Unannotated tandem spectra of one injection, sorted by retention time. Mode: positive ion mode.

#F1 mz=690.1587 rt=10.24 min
mz_values: [158.9661, 167.0566, 168.0545, 200.9545, 216.9153, 226.9516, 239.0955, 240.0937, 241.0870, 287.0131, 357.0698, 358.0606, 360.0295, 361.0266, 362.0268, 374.0769, 433.0831, 618.5203, 686.4506, 687.5356, 688.4451, 690.1599]
intensity_values: [7, 11, 6, 6, 9, 10, 6, 8, 8, 6, 9, 6, 6, 15, 14, 6, 6, 8, 10, 7, 8, 100]

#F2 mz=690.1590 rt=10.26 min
mz_values: [158.9678, 167.0613, 168.0582, 200.9572, 216.9294, 225.0278, 226.9546, 239.0894, 240.0996, 241.0972, 287.0020, 343.0049, 359.0321, 360.0183, 361.0305, 362.0249, 432.0928, 618.5206, 686.3907, 686.4393, 687.4326, 690.1586]
intensity_values: [26, 12, 10, 9, 39, 13, 50, 13, 20, 13, 9, 10, 19, 11, 20, 17, 12, 11, 11, 23, 9, 100]

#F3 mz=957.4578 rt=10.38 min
mz_values: [135.0051, 158.9669, 200.9385, 226.9528, 227.9482, 243.9484, 270.9749, 294.9347, 311.0065, 352.9043, 362.9023, 365.1191, 412.8595, 573.4886, 617.4919, 689.7948, 822.5843, 822.6422]
intensity_values: [8, 29, 5, 100, 7, 7, 9, 19, 7, 8, 5, 5, 5, 5, 5, 5, 5, 7]

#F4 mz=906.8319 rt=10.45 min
mz_values: [158.9713, 200.9565, 226.8949, 226.9523, 227.9548, 292.9451, 294.9461, 355.0693, 362.9260, 430.9070, 498.9057, 566.8949, 701.4098, 836.6026, 836.6559, 837.5699, 837.6779, 838.6815, 903.2628]
intensity_values: [3, 4, 3, 100, 6, 3, 11, 3, 40, 17, 7, 4, 3, 9, 13, 4, 6, 4, 4]

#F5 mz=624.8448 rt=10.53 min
mz_values: [149.0227, 158.9658, 200.9567, 216.9223, 226.9486, 236.2411, 252.9702, 282.9706, 284.9410, 311.2786, 331.9512, 333.9506, 393.9850, 455.9796, 477.0089, 477.9810, 540.0096, 540.9611, 558.0084, 621.9019, 622.0267, 623.0259]
intensity_values: [4, 15, 8, 22, 38, 4, 4, 5, 4, 5, 5, 4, 5, 7, 4, 8, 14, 5, 5, 5, 100, 22]

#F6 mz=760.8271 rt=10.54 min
mz_values: [158.9682, 200.9562, 216.9195, 218.9206, 226.9525, 270.9834, 294.9333, 312.9828, 336.8939, 352.8851, 362.9189, 369.3500, 391.1995, 430.9023, 530.8217, 625.5245, 631.5283, 637.4893]
intensity_values: [14, 19, 36, 11, 100, 7, 11, 6, 6, 11, 13, 5, 8, 9, 5, 6, 9, 5]

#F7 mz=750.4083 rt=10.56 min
mz_values: [158.9667, 216.9242, 218.9200, 226.9495, 270.9810, 271.9918, 476.9287, 544.2574, 617.5233, 679.6008, 680.6149, 689.5249, 709.2031, 709.3825, 710.2595, 710.3867, 711.2540, 711.3777, 712.3450, 712.4053, 747.5786, 750.4097]
intensity_values: [4, 4, 5, 15, 9, 4, 4, 5, 3, 5, 4, 4, 4, 100, 6, 35, 8, 49, 4, 7, 4, 5]

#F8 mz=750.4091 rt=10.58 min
mz_values: [135.0083, 158.9633, 200.9520, 216.9292, 218.9185, 226.9505, 243.9465, 244.9801, 270.9464, 270.9850, 581.4354, 617.5094, 679.5902, 681.5367, 709.3806, 710.3746, 711.2426, 711.2897, 711.3801, 712.2563, 712.3818, 713.3902]
intensity_values: [8, 7, 6, 8, 6, 15, 5, 4, 8, 10, 4, 3, 3, 3, 100, 63, 6, 7, 65, 4, 23, 6]

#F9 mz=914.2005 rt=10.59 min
mz_values: [158.9676, 174.9535, 200.9559, 225.0564, 226.9529, 275.1383, 281.0552, 294.9364, 299.0570, 356.0685, 375.0820, 418.0036, 437.8789, 549.4585, 575.0950, 642.5410, 643.5938, 844.6837, 848.6107, 849.6722, 912.1709, 914.2046]
intensity_values: [20, 5, 15, 5, 72, 5, 5, 11, 8, 8, 5, 5, 9, 5, 5, 12, 5, 6, 9, 5, 7, 100]

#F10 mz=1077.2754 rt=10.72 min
mz_values: [107.9769, 158.9626, 200.9471, 226.9538, 285.0198, 294.9367, 299.0656, 355.0739, 357.0750, 359.0254, 361.0183, 361.9962, 362.9213, 371.0961, 373.0888, 404.9216, 420.8637, 430.9096, 431.9263, 464.9049, 498.8959, 1077.2598]
intensity_values: [7, 11, 6, 66, 7, 14, 7, 19, 12, 11, 13, 7, 26, 8, 8, 6, 6, 26, 6, 8, 9, 100]

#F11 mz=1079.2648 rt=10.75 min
mz_values: [158.9633, 226.9505, 270.9623, 294.9378, 340.9584, 356.0657, 360.9984, 362.8933, 362.9243, 371.0831, 373.0821, 375.0667, 430.9040, 431.8970, 474.9329, 681.0933, 877.7111, 1077.0164, 1077.0948, 1077.2682, 1077.4308, 1079.2612]
intensity_values: [7, 25, 3, 5, 3, 3, 3, 6, 5, 5, 6, 3, 4, 3, 3, 3, 3, 4, 8, 99, 3, 100]

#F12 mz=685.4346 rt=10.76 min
mz_values: [135.0062, 158.9553, 176.9963, 200.9509, 226.9510, 270.9818, 277.0252, 343.2035, 343.9059, 355.0490, 617.5247, 619.5103, 683.5552, 685.4368]
intensity_values: [7, 9, 6, 6, 10, 6, 6, 5, 5, 6, 5, 10, 6, 100]

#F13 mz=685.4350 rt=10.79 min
mz_values: [109.1127, 130.9943, 158.9666, 200.9556, 226.9373, 226.9549, 300.2902, 317.1624, 321.0672, 362.9233, 546.1962, 616.6227, 619.5248, 620.5306, 685.4361]
intensity_values: [7, 5, 9, 5, 8, 11, 5, 5, 6, 6, 5, 5, 17, 8, 100]

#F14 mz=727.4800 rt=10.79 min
mz_values: [158.9657, 176.0684, 216.9210, 218.9223, 226.9514, 270.9828, 272.2618, 284.8911, 454.2466, 517.7680, 658.5591, 685.3231, 685.4340, 686.4408, 727.4867]
intensity_values: [14, 5, 5, 7, 18, 6, 6, 5, 5, 5, 7, 7, 50, 26, 100]

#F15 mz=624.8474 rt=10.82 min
mz_values: [158.9671, 200.9556, 216.9247, 218.9160, 226.9490, 253.1313, 268.9724, 282.9672, 286.9877, 331.9535, 340.3596, 413.9624, 415.9648, 455.9768, 475.9954, 477.9948, 540.0012, 557.9897, 558.0306, 621.7729, 622.0251, 623.0310]
intensity_values: [14, 5, 26, 5, 24, 8, 4, 4, 5, 9, 10, 4, 11, 7, 19, 14, 20, 5, 9, 5, 100, 22]

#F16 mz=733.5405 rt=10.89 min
mz_values: [158.9673, 175.0159, 188.9705, 200.9566, 226.9059, 226.9516, 227.9579, 228.9558, 259.9683, 260.9465, 294.8866, 294.9292, 327.0506, 365.0697, 365.1900, 366.1914, 367.2066, 478.4857, 662.5909, 700.5980, 730.6192, 733.5446]
intensity_values: [26, 6, 6, 6, 10, 91, 8, 10, 5, 5, 5, 14, 6, 6, 100, 15, 8, 5, 12, 6, 8, 53]

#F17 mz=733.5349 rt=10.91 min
mz_values: [121.1011, 158.9673, 226.9524, 294.9367, 365.1946, 366.1899, 662.6023, 733.5405]
intensity_values: [4, 10, 40, 5, 100, 16, 4, 47]

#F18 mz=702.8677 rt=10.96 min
mz_values: [158.9675, 226.9524, 335.1805, 336.1827, 362.9173]
intensity_values: [20, 75, 100, 13, 6]

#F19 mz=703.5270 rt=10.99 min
mz_values: [158.9660, 226.9513, 335.1826, 336.1863, 337.1875, 703.5258]
intensity_values: [10, 26, 100, 18, 4, 38]

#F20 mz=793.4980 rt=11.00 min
mz_values: [107.0922, 147.1196, 149.1384, 158.9582, 175.1347, 189.1620, 205.1983, 216.9228, 226.9488, 317.9064, 339.1515, 357.1638, 358.1166, 358.1668, 369.3516, 370.3253, 656.5759, 725.5062, 726.4767, 726.5168, 727.4116, 727.4941]
intensity_values: [4, 4, 5, 6, 5, 3, 4, 4, 14, 5, 15, 100, 4, 10, 6, 3, 4, 44, 13, 17, 6, 8]

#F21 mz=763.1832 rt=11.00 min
mz_values: [158.9671, 167.0576, 168.0645, 216.9211, 225.0406, 226.0476, 226.9540, 227.0367, 239.0908, 285.0175, 299.0575, 300.0538, 301.0588, 302.0652, 344.9780, 346.9672, 355.0657, 361.0391, 432.0859, 692.5302, 692.6217, 693.6193]
intensity_values: [41, 40, 25, 29, 30, 26, 100, 23, 60, 27, 95, 42, 23, 21, 21, 25, 47, 21, 23, 30, 46, 41]

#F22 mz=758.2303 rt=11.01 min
mz_values: [149.0505, 158.9677, 167.0279, 167.0598, 225.0406, 226.9518, 239.0944, 240.1061, 299.0633, 300.0635, 301.0422, 344.9713, 355.0674, 359.0238, 360.0300, 373.0794, 415.0197, 429.0858, 503.1127, 619.5262, 620.5273, 692.6111]
intensity_values: [10, 12, 14, 30, 20, 15, 48, 9, 100, 34, 11, 10, 29, 52, 21, 12, 14, 23, 17, 11, 11, 18]

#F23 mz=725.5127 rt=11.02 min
mz_values: [135.1239, 147.1224, 149.1265, 161.1305, 175.1518, 207.2027, 226.9547, 339.1517, 340.1483, 357.1657, 358.1602, 359.1705, 369.3478, 370.3570, 656.5994, 685.4193, 686.3857, 686.4409]
intensity_values: [3, 7, 3, 5, 5, 5, 10, 33, 5, 100, 16, 4, 6, 3, 3, 15, 4, 6]

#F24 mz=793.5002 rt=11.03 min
mz_values: [95.0889, 158.9510, 216.9335, 226.9493, 270.9788, 294.9339, 301.9223, 335.8153, 339.1545, 340.1575, 357.1676, 358.1634, 369.2749, 369.3576, 370.3575, 656.5938, 704.5112, 725.5023, 726.4520, 726.5131, 727.5148]
intensity_values: [6, 5, 6, 8, 7, 6, 5, 5, 21, 8, 100, 32, 5, 10, 9, 9, 5, 59, 10, 41, 8]

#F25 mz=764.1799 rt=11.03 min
mz_values: [158.9690, 167.0565, 169.0504, 195.0963, 200.9511, 216.9263, 226.9465, 227.0474, 239.0990, 240.0948, 241.0963, 286.9890, 299.0551, 300.0353, 301.0437, 355.0796, 357.0637, 360.0313, 362.0284, 693.5967, 704.5533, 764.1780]
intensity_values: [11, 8, 10, 8, 12, 19, 25, 8, 16, 8, 8, 12, 14, 10, 12, 11, 11, 11, 11, 13, 10, 100]

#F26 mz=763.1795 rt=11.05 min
mz_values: [149.0439, 167.0507, 169.0537, 216.9291, 218.9169, 225.0296, 226.9532, 239.0970, 240.0843, 294.9424, 299.0602, 301.0610, 352.9074, 355.0601, 357.0608, 359.0266, 360.0304, 361.0176, 418.0257, 692.6119, 693.6190, 763.1830]
intensity_values: [9, 11, 9, 18, 11, 11, 33, 14, 11, 14, 20, 21, 11, 12, 10, 17, 12, 10, 9, 17, 11, 100]

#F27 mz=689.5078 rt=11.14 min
mz_values: [158.9588, 216.9241, 216.9703, 226.9151, 226.9538, 290.0214, 319.1676, 320.1696, 321.0650, 321.1664, 322.1662, 348.9802, 352.9013, 395.0253, 419.9317, 624.5002, 686.3203, 686.4442, 687.4282, 687.5688, 687.6156, 689.5110]
intensity_values: [10, 7, 4, 4, 14, 5, 4, 4, 4, 100, 20, 4, 6, 4, 4, 4, 4, 10, 6, 5, 4, 39]

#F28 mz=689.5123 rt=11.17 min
mz_values: [158.9662, 200.9470, 213.0145, 216.8951, 216.9263, 226.9543, 320.1730, 321.0923, 321.1667, 322.1683, 602.0567, 620.5493, 686.4030, 686.4460, 687.4127, 689.5121]
intensity_values: [7, 7, 5, 5, 12, 20, 6, 8, 100, 12, 5, 6, 16, 18, 9, 24]

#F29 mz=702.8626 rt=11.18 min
mz_values: [158.9668, 226.9514, 227.9518, 294.9307, 335.1810, 336.1897, 362.9194, 430.9140]
intensity_values: [21, 100, 3, 8, 27, 4, 5, 3]

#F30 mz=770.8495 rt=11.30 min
mz_values: [158.9678, 226.9523, 227.9508, 294.9382, 362.9259, 430.9096, 706.6323]
intensity_values: [19, 100, 7, 12, 21, 6, 4]

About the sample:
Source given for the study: animalia
Acquired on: maXis
Preparation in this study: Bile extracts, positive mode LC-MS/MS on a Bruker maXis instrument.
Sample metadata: material: bile; method: positive mode LC-MS/MS, maXis
Data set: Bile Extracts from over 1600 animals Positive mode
